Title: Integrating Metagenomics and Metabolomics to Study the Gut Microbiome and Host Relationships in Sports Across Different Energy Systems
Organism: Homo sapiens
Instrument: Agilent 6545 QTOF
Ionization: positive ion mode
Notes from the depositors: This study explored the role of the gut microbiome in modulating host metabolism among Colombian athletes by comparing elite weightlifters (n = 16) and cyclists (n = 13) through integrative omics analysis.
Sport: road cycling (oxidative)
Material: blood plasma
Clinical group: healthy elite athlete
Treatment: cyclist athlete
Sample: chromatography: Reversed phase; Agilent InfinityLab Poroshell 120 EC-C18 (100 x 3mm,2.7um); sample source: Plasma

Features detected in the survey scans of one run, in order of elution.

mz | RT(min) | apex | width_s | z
98.984 | 2.55 | 1.7e3 | 11 | -
99.967 | 2.55 | 1.3e3 | 388 | -
119.049 | 2.56 | 1.9e3 | 4 | -
156.974 | 2.58 | 1.2e3 | 10 | -
959.964 | 2.60 | 1.6e3 | 15 | -
261.145 | 2.68 | 2.0e3 | 5 | -
132.045 | 2.69 | 2.3e3 | 5 | -
104.050 | 2.69 | 1.9e3 | 4 | -
149.060 | 2.74 | 1.4e3 | 9 | -
162.055 | 2.78 | 1.3e3 | 4 | -
485.359 | 2.81 | 1.7e3 | 17 | 1
128.951 | 2.81 | 1.3e3 | 17 | -
102.091 | 2.83 | 3.3e3 | 15 | -
353.267 | 2.83 | 1.5e3 | 4 | -
302.197 | 2.86 | 1.4e3 | 20 | -
134.060 | 2.89 | 4.9e3 | 5 | 1
133.052 | 2.89 | 2.1e3 | 5 | -
132.044 | 2.91 | 4.5e3 | 5 | -
122.054 | 2.91 | 1.5e3 | 12 | -
132.082 | 2.94 | 1.5e3 | 5 | -
142.065 | 2.96 | 5.0e3 | 5 | -
115.054 | 2.96 | 4.8e3 | 4 | -
117.058 | 2.96 | 3.7e3 | 4 | -
117.070 | 2.96 | 2.9e3 | 6 | -
189.088 | 2.96 | 2.2e3 | 6 | -
269.126 | 2.96 | 1.5e3 | 5 | -
189.100 | 2.96 | 1.3e3 | 4 | -
116.975 | 2.99 | 1.2e3 | 7 | -
197.128 | 3.02 | 8.7e3 | 4 | -
120.081 | 3.04 | 2.2e3 | 5 | -
99.958 | 3.04 | 2.0e3 | 106 | -
121.072 | 3.07 | 1.5e3 | 204 | -
118.943 | 3.09 | 1.2e3 | 17 | -
246.171 | 3.12 | 5.0e3 | 6 | -
123.043 | 3.17 | 6.6e3 | 4 | -
383.082 | 3.22 | 5.5e3 | 5 | -
346.009 | 3.22 | 3.6e3 | 9 | -
202.048 | 3.22 | 3.2e3 | 5 | -
102.091 | 3.22 | 3.2e3 | 11 | -
180.065 | 3.22 | 2.4e3 | 4 | -
178.045 | 3.22 | 2.0e3 | 5 | -
196.055 | 3.22 | 1.4e3 | 4 | -
187.096 | 3.24 | 2.1e3 | 8 | -
206.040 | 3.24 | 2.0e3 | 4 | -
243.006 | 3.24 | 1.6e3 | 5 | -
123.117 | 3.27 | 2.4e3 | 10 | -
193.139 | 3.27 | 1.4e3 | 6 | -
293.192 | 3.29 | 1.4e3 | 10 | 2
97.952 | 3.29 | 1.4e3 | 4 | -
202.108 | 3.31 | 2.8e3 | 9 | -
316.212 | 3.31 | 1.3e3 | 10 | -
303.074 | 3.34 | 2.9e3 | 4 | -
136.076 | 3.34 | 2.3e3 | 4 | -
265.118 | 3.34 | 2.2e3 | 4 | -
147.076 | 3.34 | 2.2e3 | 3 | -
129.066 | 3.34 | 1.5e3 | 5 | -
327.201 | 3.37 | 1.9e3 | 7 | -
160.073 | 3.37 | 1.2e3 | 21 | -
73.938 | 3.39 | 1.2e3 | 9 | -
266.140 | 3.40 | 1.9e3 | 4 | -
310.165 | 3.44 | 3.3e3 | 4 | -
174.186 | 3.44 | 1.6e3 | 31 | -
206.916 | 3.50 | 1.4e3 | 5 | -
77.039 | 3.55 | 2.2e3 | 5 | -
102.013 | 3.55 | 1.3e3 | 5 | -
165.055 | 3.57 | 1.4e3 | 6 | -
70.942 | 3.59 | 2.5e3 | 19 | -
156.974 | 3.59 | 1.3e3 | 8 | -
599.393 | 3.60 | 1.6e3 | 5 | -
340.260 | 3.60 | 1.4e3 | 26 | -
100.957 | 3.60 | 1.4e3 | 22 | -
137.060 | 3.62 | 2.1e3 | 4 | -
118.943 | 3.62 | 1.2e3 | 5 | -
97.008 | 3.64 | 2.1e3 | 32 | -
102.947 | 3.64 | 1.2e3 | 26 | -
122.054 | 3.65 | 1.6e3 | 7 | -
112.099 | 3.65 | 1.5e3 | 10 | -
371.228 | 3.67 | 2.7e3 | 6 | -
388.254 | 3.67 | 1.4e3 | 5 | -
280.155 | 3.68 | 4.9e3 | 4 | -
315.080 | 3.78 | 1.3e3 | 8 | -
102.092 | 3.80 | 2.2e3 | 7 | -
599.392 | 3.83 | 2.2e3 | 6 | 1
135.044 | 3.87 | 5.1e3 | 75 | 1
112.100 | 3.87 | 1.6e3 | 9 | -
173.108 | 3.90 | 1.6e3 | 16 | -
76.944 | 3.90 | 1.3e3 | 4 | -
432.280 | 3.92 | 5.5e3 | 4 | 1
415.254 | 3.92 | 2.7e3 | 4 | 1
72.946 | 3.95 | 2.5e3 | 132 | -
73.938 | 3.95 | 1.4e3 | 13 | -
97.953 | 3.97 | 1.3e3 | 10 | -
116.973 | 4.00 | 1.2e3 | 9 | -
102.013 | 4.05 | 1.3e3 | 9 | -
319.166 | 4.08 | 3.0e3 | 4 | -
106.992 | 4.08 | 2.8e3 | 12 | -
90.903 | 4.10 | 1.5e3 | 6 | -
699.407 | 4.20 | 3.4e3 | 7 | 1
123.117 | 4.20 | 1.3e3 | 6 | -
77.039 | 4.21 | 1.8e3 | 19 | -
453.344 | 4.23 | 8.0e3 | 5 | 1
87.924 | 4.28 | 1.3e3 | 5 | -
117.935 | 4.31 | 1.9e3 | 6 | -
520.334 | 4.33 | 8.9e3 | 4 | 1
503.306 | 4.33 | 2.4e3 | 4 | -
122.055 | 4.36 | 1.6e3 | 11 | -
222.112 | 4.38 | 1.8e3 | 13 | -
120.081 | 4.46 | 1.3e3 | 7 | -
564.359 | 4.49 | 8.3e3 | 3 | -
109.101 | 4.51 | 5.8e3 | 3 | -
243.006 | 4.54 | 1.6e3 | 8 | -
460.275 | 4.54 | 1.5e3 | 4 | -
137.060 | 4.58 | 4.0e3 | 4 | -
179.144 | 4.58 | 1.3e3 | 13 | -
160.075 | 4.61 | 2.7e3 | 4 | -
118.065 | 4.61 | 2.4e3 | 3 | -
188.071 | 4.61 | 1.7e3 | 8 | -
132.080 | 4.61 | 1.5e3 | 3 | -
146.060 | 4.61 | 1.4e3 | 4 | -
130.065 | 4.63 | 8.5e3 | 5 | 1
608.385 | 4.66 | 4.9e3 | 4 | -
99.958 | 4.66 | 1.2e3 | 12 | -
566.428 | 4.68 | 6.6e3 | 4 | 1
93.984 | 4.69 | 2.5e3 | 6 | -
179.070 | 4.71 | 1.9e3 | 3 | -
304.212 | 4.72 | 4.2e3 | 3 | -
239.092 | 4.72 | 2.8e3 | 4 | -
504.301 | 4.76 | 2.2e3 | 4 | -
151.025 | 4.81 | 2.1e3 | 3 | -
149.045 | 4.81 | 1.5e3 | 7 | -
114.055 | 4.84 | 1.4e3 | 12 | -
102.947 | 4.87 | 1.5e3 | 9 | -
195.102 | 4.87 | 1.2e3 | 15 | -
400.218 | 4.89 | 1.6e3 | 4 | -
548.328 | 4.94 | 3.5e3 | 4 | -
959.963 | 4.96 | 1.3e3 | 23 | -
118.098 | 4.97 | 1.3e3 | 14 | -
103.055 | 4.99 | 3.3e3 | 4 | -
135.081 | 4.99 | 1.3e3 | 6 | -
679.513 | 5.01 | 4.2e3 | 5 | 1
114.092 | 5.01 | 1.2e3 | 5 | -
592.354 | 5.10 | 4.1e3 | 5 | -
79.006 | 5.12 | 1.2e3 | 64 | -
444.244 | 5.14 | 2.5e3 | 4 | -
112.099 | 5.15 | 1.7e3 | 12 | -
75.974 | 5.15 | 1.2e3 | 5 | -
58.998 | 5.17 | 1.2e3 | 10 | -
243.006 | 5.20 | 1.3e3 | 11 | -
636.380 | 5.25 | 3.3e3 | 3 | -
116.975 | 5.32 | 1.2e3 | 19 | -
488.270 | 5.34 | 3.4e3 | 4 | -
98.951 | 5.34 | 1.2e3 | 9 | -
98.994 | 5.35 | 2.6e3 | 14 | -
99.004 | 5.35 | 2.5e3 | 14 | -
601.266 | 5.38 | 4.9e3 | 4 | 1
102.091 | 5.40 | 1.3e3 | 7 | -
227.128 | 5.47 | 2.7e3 | 5 | -
116.972 | 5.48 | 1.4e3 | 11 | -
303.085 | 5.50 | 3.2e3 | 4 | 1
532.296 | 5.52 | 5.4e3 | 5 | -
300.147 | 5.53 | 5.2e3 | 4 | -
286.130 | 5.53 | 3.6e3 | 4 | -
285.122 | 5.53 | 2.9e3 | 3 | -
114.055 | 5.55 | 1.2e3 | 6 | -
133.064 | 5.57 | 1.2e3 | 9 | -
107.049 | 5.58 | 3.0e3 | 23 | -
293.099 | 5.60 | 1.8e3 | 11 | -
87.924 | 5.62 | 1.5e3 | 9 | -
149.059 | 5.63 | 1.3e3 | 13 | -
576.323 | 5.68 | 6.3e3 | 4 | 1
70.942 | 5.68 | 2.0e3 | 25 | -
128.951 | 5.73 | 1.3e3 | 23 | -
303.195 | 5.75 | 5.6e3 | 4 | 1
72.946 | 5.75 | 2.2e3 | 185 | -
257.190 | 5.75 | 1.8e3 | 6 | -
119.089 | 5.75 | 1.4e3 | 22 | -
165.055 | 5.78 | 1.2e3 | 11 | -
416.316 | 5.81 | 4.8e3 | 4 | -
620.349 | 5.83 | 5.8e3 | 4 | 1
89.940 | 5.88 | 2.0e3 | 41 | -
97.008 | 5.93 | 1.5e3 | 10 | -
331.206 | 5.95 | 1.6e3 | 5 | -
310.202 | 5.96 | 7.3e3 | 5 | 1
664.376 | 5.96 | 3.1e3 | 4 | -
122.054 | 6.00 | 1.7e3 | 6 | -
300.217 | 6.03 | 3.9e3 | 4 | -
67.998 | 6.06 | 1.2e3 | 9 | -
77.941 | 6.08 | 1.3e3 | 5 | -
121.072 | 6.14 | 1.3e3 | 15 | -
99.958 | 6.16 | 1.5e3 | 47 | -
430.331 | 6.16 | 1.5e3 | 5 | 1
131.069 | 6.19 | 2.3e3 | 5 | -
346.010 | 6.19 | 1.7e3 | 13 | -
103.055 | 6.19 | 1.2e3 | 7 | -
273.222 | 6.21 | 3.0e3 | 5 | -
70.942 | 6.21 | 2.4e3 | 31 | -
255.211 | 6.21 | 2.0e3 | 6 | 1
118.098 | 6.24 | 1.3e3 | 99 | -
73.938 | 6.26 | 1.4e3 | 10 | -
105.070 | 6.29 | 1.4e3 | 17 | -
